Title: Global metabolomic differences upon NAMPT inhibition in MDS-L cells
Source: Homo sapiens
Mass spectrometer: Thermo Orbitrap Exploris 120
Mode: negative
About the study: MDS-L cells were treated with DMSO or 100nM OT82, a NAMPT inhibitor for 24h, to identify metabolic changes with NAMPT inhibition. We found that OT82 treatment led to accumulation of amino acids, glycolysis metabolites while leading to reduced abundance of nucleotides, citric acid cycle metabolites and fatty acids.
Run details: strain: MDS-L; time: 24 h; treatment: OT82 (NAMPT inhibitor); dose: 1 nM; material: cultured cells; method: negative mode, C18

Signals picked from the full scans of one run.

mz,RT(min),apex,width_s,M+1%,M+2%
426.022,0.54,5.1e5,4,12,-
96.960,0.54,8.4e5,1,-,-
305.069,0.55,2.4e6,4,21,-
273.966,0.55,5.3e5,1,-,-
115.004,0.55,4.4e5,3,-,-
196.895,0.56,4.5e6,4,-,-
197.895,0.56,5.2e5,1,14,-
174.947,0.56,4.7e5,5,-,-
158.925,0.57,1.2e6,1,-,-
565.048,0.57,9.4e5,6,-,-
134.895,0.57,2.6e6,4,-,-
136.892,0.57,9.0e5,4,-,-
302.052,0.58,8.0e5,4,12,-
338.989,0.58,7.9e5,4,-,-
401.060,0.58,6.2e5,4,15,-
303.083,0.58,3.1e6,3,11,-
320.062,0.58,1.8e6,4,16,-
285.073,0.58,1.1e6,3,10,-
611.145,0.59,1.4e6,5,-,-
482.961,0.59,1.1e6,4,-,-
306.077,0.59,5.6e5,2,-,-
96.960,0.60,8.9e6,2,-,-
184.986,0.60,6.8e5,4,-,-
194.937,0.60,3.7e6,4,-,-
606.074,0.60,8.1e5,6,22,-
447.818,0.60,4.3e5,4,-,-
402.995,0.61,1.2e6,5,14,-
586.854,0.61,6.7e5,4,-,-
442.017,0.61,5.2e5,3,-,-
172.010,0.61,4.6e5,4,-,-
268.983,0.61,4.1e6,4,-,-
390.900,0.61,3.8e6,4,-,-
168.991,0.61,1.3e6,4,-,-
488.877,0.61,1.2e6,4,-,-
521.983,0.61,6.2e5,2,-,-
292.923,0.62,2.6e7,4,1,3
174.041,0.62,2.0e7,4,8,-
133.014,0.62,1.8e7,4,4,1
259.022,0.62,1.4e6,5,-,-
289.033,0.62,1.3e6,5,-,-
140.012,0.62,8.0e5,3,-,-
266.968,0.62,7.7e5,4,-,-
356.999,0.62,6.0e5,4,-,-
531.920,0.62,4.2e5,3,-,-
145.014,0.62,4.2e5,2,-,-
573.967,0.62,1.3e6,2,-,-
132.030,0.62,7.0e5,4,-,-
671.943,0.62,4.8e5,2,-,-
96.970,0.63,2.4e8,4,0,1
194.946,0.63,1.3e8,4,0,2
176.936,0.63,9.3e7,4,0,1
78.959,0.63,2.9e7,4,-,-
171.006,0.63,1.5e7,4,-,-
191.020,0.63,6.8e6,3,9,-
146.046,0.63,6.6e6,4,6,-
158.925,0.63,3.7e6,4,-,-
505.989,0.63,1.6e6,3,-,-
280.036,0.63,1.5e6,2,-,-
475.990,0.63,1.5e6,2,-,-
624.801,0.63,1.2e6,2,-,-
268.870,0.63,8.3e5,1,-,-
366.960,0.63,6.9e5,4,-,-
237.989,0.63,6.2e5,3,-,-
114.020,0.63,6.0e5,4,-,-
319.044,0.63,5.6e5,5,-,-
130.051,0.63,4.9e5,4,-,-
132.946,0.63,6.0e7,3,-,-
134.943,0.63,2.0e7,3,-,-
314.905,0.63,5.6e6,2,-,-
412.882,0.63,4.5e6,4,-,-
188.056,0.63,2.6e6,4,-,-
147.030,0.63,1.8e6,4,-,-
115.004,0.63,1.4e6,4,-,-
117.019,0.63,1.3e6,3,-,-
168.043,0.63,1.3e6,2,-,-
206.870,0.63,1.1e6,1,-,-
218.035,0.63,8.9e5,2,-,-
128.035,0.63,4.6e5,4,-,-
154.928,0.64,2.3e7,1,-,-
216.928,0.64,9.7e6,1,-,-
156.925,0.64,7.9e6,1,-,-
274.887,0.64,5.5e6,1,-,-
198.918,0.64,3.8e6,1,-,-
136.918,0.64,1.6e6,1,-,-
272.843,0.64,4.4e6,1,-,-
330.801,0.64,4.1e6,1,-,-
270.845,0.64,4.0e6,1,-,-
328.804,0.64,3.4e6,1,-,-
274.840,0.64,1.6e6,1,-,-
165.837,0.64,1.3e6,1,-,-
163.840,0.64,9.8e5,2,-,-
472.742,0.64,8.3e5,1,-,-
162.842,0.64,8.0e5,1,-,-
250.860,0.64,7.0e5,1,-,-
164.840,0.64,6.7e5,1,-,-
590.656,0.64,5.8e5,1,-,-
414.783,0.64,5.0e5,1,-,-
388.760,0.65,3.2e6,1,-,-
234.869,0.65,2.8e6,2,-,-
586.615,0.65,2.2e6,1,25,51
526.659,0.65,1.9e6,2,-,-
332.798,0.65,1.8e6,1,-,-
528.656,0.65,1.8e6,2,16,53
390.757,0.65,1.6e6,1,-,-
386.763,0.65,1.4e6,1,-,-
448.668,0.65,1.3e6,1,-,-
646.570,0.65,1.2e6,1,-,-
704.529,0.65,1.2e6,1,-,-
412.739,0.65,1.1e6,1,-,-
602.582,0.65,1.1e6,1,-,-
702.532,0.65,1.1e6,1,-,-
516.643,0.65,1.0e6,1,-,-
544.623,0.65,8.7e5,1,-,-
466.703,0.65,8.7e5,1,-,-
515.644,0.65,8.6e5,1,-,-
530.701,0.65,8.1e5,1,-,-
504.677,0.65,8.0e5,1,-,-
506.674,0.65,8.0e5,1,-,-
762.487,0.65,7.8e5,1,-,-
472.694,0.65,7.8e5,1,-,-
392.754,0.65,7.2e5,1,-,-
498.678,0.65,6.9e5,1,-,-
632.560,0.65,6.9e5,1,-,-
486.664,0.65,6.7e5,1,-,-
446.718,0.65,6.5e5,1,-,-
633.559,0.65,6.4e5,1,-,-
764.485,0.65,5.6e5,1,-,-
777.456,0.65,5.0e5,1,-,-
706.526,0.65,4.9e5,1,-,-
592.566,0.65,4.4e5,1,-,-
576.599,0.65,4.3e5,1,-,-
414.736,0.65,4.2e5,1,-,-
444.674,0.65,4.2e6,2,-,-
446.671,0.65,2.8e6,2,-,-
410.742,0.65,1.9e6,2,-,-
468.700,0.65,1.9e6,1,-,-
506.627,0.65,1.7e6,1,-,-
352.783,0.65,1.7e6,2,-,-
470.697,0.65,1.6e6,2,-,-
584.618,0.65,1.6e6,1,41,-
440.680,0.65,1.3e6,2,-,-
616.553,0.65,1.1e6,1,-,-
642.577,0.65,1.1e6,1,-,-
408.745,0.65,1.1e6,1,-,-
543.625,0.65,1.1e6,1,-,-
590.569,0.65,9.5e5,1,-,-
514.646,0.65,9.5e5,1,-,-
574.601,0.65,9.0e5,1,-,-
572.604,0.65,8.1e5,1,-,-
760.491,0.65,8.1e5,1,-,-
660.543,0.65,7.5e5,1,-,-
631.562,0.65,7.4e5,1,-,-
603.581,0.65,7.3e5,1,-,-
818.449,0.65,6.7e5,1,-,-
662.540,0.65,6.7e5,1,-,-
679.504,0.65,6.6e5,1,-,-
601.584,0.65,6.6e5,1,-,-
736.464,0.65,6.1e5,1,-,-
390.709,0.65,6.0e5,1,-,-
604.580,0.65,5.8e5,1,-,-
575.600,0.65,5.6e5,1,-,-
778.457,0.65,5.5e5,1,-,-
513.647,0.65,5.5e5,1,-,-
524.662,0.65,5.4e5,1,-,-
582.620,0.65,5.3e5,1,-,-
571.606,0.65,4.6e5,1,-,-
268.801,0.65,3.6e7,1,-,-
270.798,0.65,2.3e7,1,-,-
266.804,0.65,2.3e7,2,-,-
96.922,0.65,1.2e7,2,-,-
152.884,0.65,1.2e7,2,-,-
150.887,0.65,1.1e7,2,-,-
210.842,0.65,9.8e6,2,-,-
326.760,0.65,8.7e6,1,-,-
208.845,0.65,8.1e6,2,-,-
272.795,0.65,7.0e6,1,-,-
328.757,0.65,6.9e6,2,-,-
502.633,0.65,5.6e6,1,13,65
212.839,0.65,5.2e6,2,-,-
560.591,0.65,5.1e6,1,-,-
324.763,0.65,4.4e6,1,-,-
562.588,0.65,4.2e6,1,-,-
154.881,0.65,3.9e6,2,-,-
442.677,0.65,3.8e6,2,-,-
386.715,0.65,3.6e6,2,-,-
558.594,0.65,3.4e6,1,-,-
500.636,0.65,3.3e6,2,17,-
384.718,0.65,3.2e6,2,-,-
794.423,0.65,3.2e6,1,-,-
330.754,0.65,3.0e6,1,-,-
284.775,0.65,2.9e6,1,-,-
618.550,0.65,2.5e6,1,44,95
564.585,0.65,2.1e6,1,-,-
792.425,0.65,2.1e6,1,-,-
388.712,0.65,2.0e6,2,-,-
286.772,0.65,1.9e6,1,-,-
382.721,0.65,1.9e6,2,-,-
292.827,0.65,1.8e6,2,-,-
282.778,0.65,1.7e6,1,-,-
798.417,0.65,1.5e6,1,-,-
294.825,0.65,1.5e6,2,-,-
622.544,0.65,1.5e6,1,-,-
350.786,0.65,1.5e6,2,-,-
274.792,0.65,1.4e6,1,-,-
498.638,0.65,1.4e6,1,-,-
573.603,0.65,1.3e6,1,-,-
648.528,0.65,1.2e6,1,-,-
810.397,0.65,1.2e6,1,-,-
576.565,0.65,1.2e6,1,-,-
680.502,0.65,1.2e6,1,-,-
578.562,0.65,1.2e6,1,-,-
649.526,0.65,1.1e6,1,65,-
518.606,0.65,1.0e6,1,-,-
556.597,0.65,1.0e6,1,-,-
566.582,0.65,1.0e6,1,-,-
342.734,0.65,9.9e5,1,-,-
545.622,0.65,9.8e5,1,-,-
800.414,0.65,9.3e5,1,-,-
354.780,0.65,9.1e5,2,-,-
485.667,0.65,8.0e5,1,-,-
624.541,0.65,7.8e5,1,-,-
402.689,0.65,7.7e5,1,-,-
719.499,0.65,7.3e5,1,-,-
332.751,0.65,7.2e5,1,-,-
508.623,0.65,7.1e5,1,-,-
400.692,0.65,6.7e5,1,-,-
814.391,0.65,6.5e5,1,-,-
484.667,0.65,6.2e5,1,-,-
646.531,0.65,6.2e5,1,-,-
288.769,0.65,6.2e5,1,-,-
720.498,0.65,6.2e5,1,73,-
674.511,0.65,5.9e5,1,-,-
852.381,0.65,5.2e5,1,-,-
462.645,0.65,5.2e5,1,-,-
682.500,0.65,4.9e5,1,-,-
648.568,0.65,4.7e5,1,-,-
776.461,0.65,4.5e5,1,-,-
691.518,0.65,4.5e5,1,-,-
854.378,0.65,4.4e5,1,-,-
92.928,0.66,1.2e8,2,-,-
94.925,0.66,7.8e7,2,-,-
236.866,0.66,1.8e6,2,-,-
146.983,0.66,1.6e6,1,-,-
336.788,0.66,1.4e6,1,-,-
108.902,0.66,1.2e6,1,-,-
110.899,0.66,8.9e5,2,-,-
510.665,0.66,7.8e5,1,-,-
296.822,0.66,6.3e5,1,-,-
148.980,0.66,6.1e5,1,-,-
226.816,0.66,5.4e5,1,-,-
80.975,0.66,4.4e5,5,-,-
292.845,0.66,1.0e7,1,-,-
290.848,0.66,7.5e6,1,-,-
89.024,0.66,6.0e6,2,-,-
294.842,0.66,4.9e6,1,-,-
278.830,0.66,4.8e6,1,-,-
276.833,0.66,4.8e6,1,-,-
300.877,0.66,4.2e6,1,-,-
232.890,0.66,4.2e6,1,-,-
234.887,0.66,3.5e6,1,-,-
374.848,0.66,3.3e6,1,-,-
350.804,0.66,2.9e6,1,-,-
280.827,0.66,2.7e6,1,-,-
372.851,0.66,2.6e6,1,-,-
352.801,0.66,1.9e6,1,-,-
348.807,0.66,1.9e6,1,-,-
220.871,0.66,1.9e6,1,-,-
360.833,0.66,1.8e6,1,-,-
218.874,0.66,1.8e6,1,-,-
358.836,0.66,1.8e6,1,-,-
376.845,0.66,1.5e6,1,-,-
236.884,0.66,1.1e6,1,-,-
286.862,0.66,1.0e6,1,-,-
160.915,0.66,4.8e5,1,-,-
217.048,0.66,4.7e5,2,-,-
128.035,0.66,4.4e5,1,-,-
328.059,0.66,4.3e5,1,-,-
102.957,0.67,1.4e7,3,-,-
215.033,0.67,1.2e7,2,6,36
118.970,0.67,1.1e7,6,-,-
338.937,0.67,8.0e6,3,-,-
314.893,0.67,6.8e6,1,-,-
316.890,0.67,5.8e6,1,-,-
340.934,0.67,4.8e6,3,5,15
104.954,0.67,4.5e6,2,-,-
324.922,0.67,4.3e6,2,-,-
256.934,0.67,4.3e6,2,-,-
302.874,0.67,3.8e6,1,-,-
396.896,0.67,3.6e6,1,-,-
398.893,0.67,3.4e6,1,-,-
258.931,0.67,2.8e6,2,-,-
326.919,0.67,2.5e6,2,-,-
382.880,0.67,1.8e6,1,-,-
478.899,0.67,1.6e6,2,-,-
244.916,0.67,1.5e6,1,-,-
480.896,0.67,1.5e6,2,-,-
310.906,0.67,1.4e6,1,-,-
304.871,0.67,1.3e6,1,-,-
174.931,0.67,1.2e6,1,-,-
466.880,0.67,1.1e6,2,-,-
464.883,0.67,1.0e6,2,-,-
538.855,0.67,1.0e6,1,-,-
400.890,0.67,1.0e6,1,-,-
654.772,0.67,9.6e5,1,-,-
524.839,0.67,8.5e5,1,-,-
306.077,0.67,8.2e5,1,-,-
536.857,0.67,8.1e5,1,-,-
316.872,0.67,7.9e5,2,-,-
522.842,0.67,7.9e5,1,-,-
176.928,0.67,7.7e5,1,-,-
392.909,0.67,7.6e5,2,-,-
596.813,0.67,7.3e5,1,-,-
620.858,0.67,7.3e5,2,-,-
680.813,0.67,7.0e5,1,-,-
678.816,0.67,7.0e5,1,-,-
398.875,0.67,6.9e5,3,-,-
540.852,0.67,5.9e5,1,-,-
354.911,0.67,5.8e5,5,-,-
412.870,0.67,5.6e5,2,-,-
676.820,0.67,5.5e5,1,-,-
260.928,0.67,5.4e5,2,-,-
400.872,0.67,5.3e5,4,-,-
368.865,0.67,5.1e5,1,-,-
384.859,0.67,4.8e5,2,-,-
736.775,0.67,4.4e5,1,-,-
377.086,0.67,3.5e7,1,12,29
341.109,0.67,1.5e7,2,14,3
401.130,0.67,9.0e6,1,15,-
387.114,0.67,6.2e6,1,15,-
420.940,0.67,4.5e6,5,-,-
266.963,0.67,3.8e6,4,-,-
406.925,0.67,2.9e6,2,-,-
459.089,0.67,2.2e6,1,-,-
408.922,0.67,1.7e6,2,-,-
258.913,0.67,1.7e6,5,-,-
469.117,0.67,1.5e6,1,-,-
445.073,0.67,1.1e6,1,-,-
244.898,0.67,1.0e6,3,-,-
184.960,0.67,8.6e5,5,-,-
312.903,0.67,6.5e5,2,-,-
630.886,0.67,5.5e5,2,-,-
409.096,0.67,4.9e5,1,-,-
344.979,0.67,4.6e5,3,-,-
349.969,0.67,4.2e5,5,-,-
688.845,0.67,4.2e5,1,-,-
483.133,0.68,4.3e6,1,18,-
172.015,0.68,6.3e5,1,-,-
461.086,0.68,6.0e5,1,-,-
565.137,0.68,4.6e5,1,-,-
112.986,0.68,3.2e6,3,-,-
218.103,0.68,1.7e6,1,-,-
180.067,0.68,1.4e6,1,-,-
129.056,0.68,1.2e6,1,-,-
562.899,0.68,8.9e5,3,-,-
490.925,0.68,8.6e5,3,-,-
96.970,0.69,1.1e7,6,-,-
348.966,0.69,5.7e6,5,-,-
212.090,0.69,5.3e6,1,-,-
130.087,0.69,4.2e6,1,-,-
198.075,0.69,3.2e6,1,-,-
188.046,0.69,2.9e6,1,-,-
358.995,0.69,2.7e6,4,12,-
422.937,0.69,2.6e6,5,10,17
276.992,0.69,2.1e6,4,-,-
268.942,0.69,2.0e6,5,-,-
440.998,0.69,2.0e6,4,11,-
376.097,0.69,2.0e6,1,-,-
334.950,0.69,1.5e6,3,-,-
458.100,0.69,1.4e6,1,-,-
488.928,0.69,1.4e6,3,-,-
268.960,0.69,1.3e6,3,-,-
523.001,0.69,1.2e6,3,17,-
416.953,0.69,1.2e6,3,-,-
570.931,0.69,1.1e6,3,-,-
362.081,0.69,1.0e6,1,-,-
190.043,0.69,1.0e6,1,-,-
586.944,0.69,1.0e6,5,-,-
444.084,0.69,8.2e5,1,-,-
280.078,0.69,8.0e5,1,-,-
252.947,0.69,8.0e5,2,-,-
194.989,0.69,7.8e5,2,-,-
230.047,0.69,7.3e5,1,-,-
164.072,0.69,6.6e5,1,-,-
644.902,0.69,6.5e5,4,-,-
100.934,0.69,6.0e5,2,-,-
540.103,0.69,5.9e5,1,-,-
580.960,0.69,5.4e5,3,-,-
336.948,0.69,5.3e5,3,-,-
490.907,0.69,5.3e5,3,-,-
418.951,0.69,5.0e5,3,-,-
236.931,0.69,4.6e5,4,-,-
246.075,0.69,4.5e5,1,-,-
254.926,0.69,4.4e5,3,-,-
275.054,0.69,4.2e5,1,-,-
116.973,0.69,3.2e7,6,3,-
127.001,0.69,2.1e7,12,-,-
373.010,0.69,1.2e7,12,10,-
362.982,0.69,1.2e7,6,-,-
291.007,0.69,1.0e7,11,8,-
280.979,0.69,9.0e6,6,8,35
